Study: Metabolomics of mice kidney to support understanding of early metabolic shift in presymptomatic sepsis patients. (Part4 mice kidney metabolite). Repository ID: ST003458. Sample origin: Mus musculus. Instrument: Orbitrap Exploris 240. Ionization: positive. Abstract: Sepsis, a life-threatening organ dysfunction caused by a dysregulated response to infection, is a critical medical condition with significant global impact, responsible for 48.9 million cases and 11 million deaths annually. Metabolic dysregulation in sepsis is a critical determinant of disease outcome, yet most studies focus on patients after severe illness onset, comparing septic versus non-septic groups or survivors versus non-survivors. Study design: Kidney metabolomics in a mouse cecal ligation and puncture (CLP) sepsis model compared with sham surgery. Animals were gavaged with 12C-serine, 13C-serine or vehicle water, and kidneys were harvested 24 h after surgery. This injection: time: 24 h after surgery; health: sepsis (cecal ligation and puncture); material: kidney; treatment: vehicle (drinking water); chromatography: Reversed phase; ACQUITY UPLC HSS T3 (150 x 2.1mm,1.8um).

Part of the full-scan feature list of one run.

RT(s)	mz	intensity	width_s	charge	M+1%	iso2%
308	225.121	1.6e6	3	1	10	-
308	529.309	1.5e6	3	-	-	-
308	405.271	1.4e6	3	-	-	-
308	430.229	1.1e6	3	-	-	-
308	522.277	8.0e5	3	1	28	-
308	508.288	6.3e5	3	-	-	-
308	427.272	4.7e5	3	2	40	-
308	360.706	4.7e5	3	-	-	-
308	486.262	4.3e5	3	2	48	-
308	471.220	4.1e5	3	-	-	-
308	564.281	3.4e5	3	-	-	-
308	417.729	3.4e5	3	2	46	-
308	521.804	3.3e5	2	2	53	-
309	246.145	1.4e6	3	-	-	-
309	89.060	1.3e6	3	-	-	-
309	588.310	5.5e5	3	1	26	-
309	523.821	4.2e5	2	-	-	-
309	173.078	3.9e5	3	-	-	-
309	286.176	3.7e5	4	-	-	-
309	349.549	3.4e5	3	3	60	-
309	239.103	3.3e5	3	-	-	-
310	280.129	2.2e6	3	1	14	-
310	409.220	1.7e6	3	1	21	-
310	529.825	7.2e5	3	1	18	-
310	296.124	7.1e5	3	1	15	-
310	241.118	6.2e5	3	-	-	-
310	317.218	6.1e5	3	-	-	-
310	353.553	5.5e5	3	3	53	-
310	361.208	5.2e5	3	1	22	-
310	258.145	4.8e5	3	-	-	-
310	240.134	4.2e5	2	-	-	-
310	482.251	4.1e5	3	2	39	-
310	388.256	4.0e5	3	-	-	-
310	519.976	3.7e5	3	3	75	-
310	567.325	3.4e5	2	-	-	-
310	245.113	8.4e5	3	-	-	-
310	495.249	7.8e5	3	2	41	-
310	318.166	4.9e5	3	-	-	-
310	362.156	4.8e5	3	-	-	-
310	475.288	3.9e5	3	-	-	-
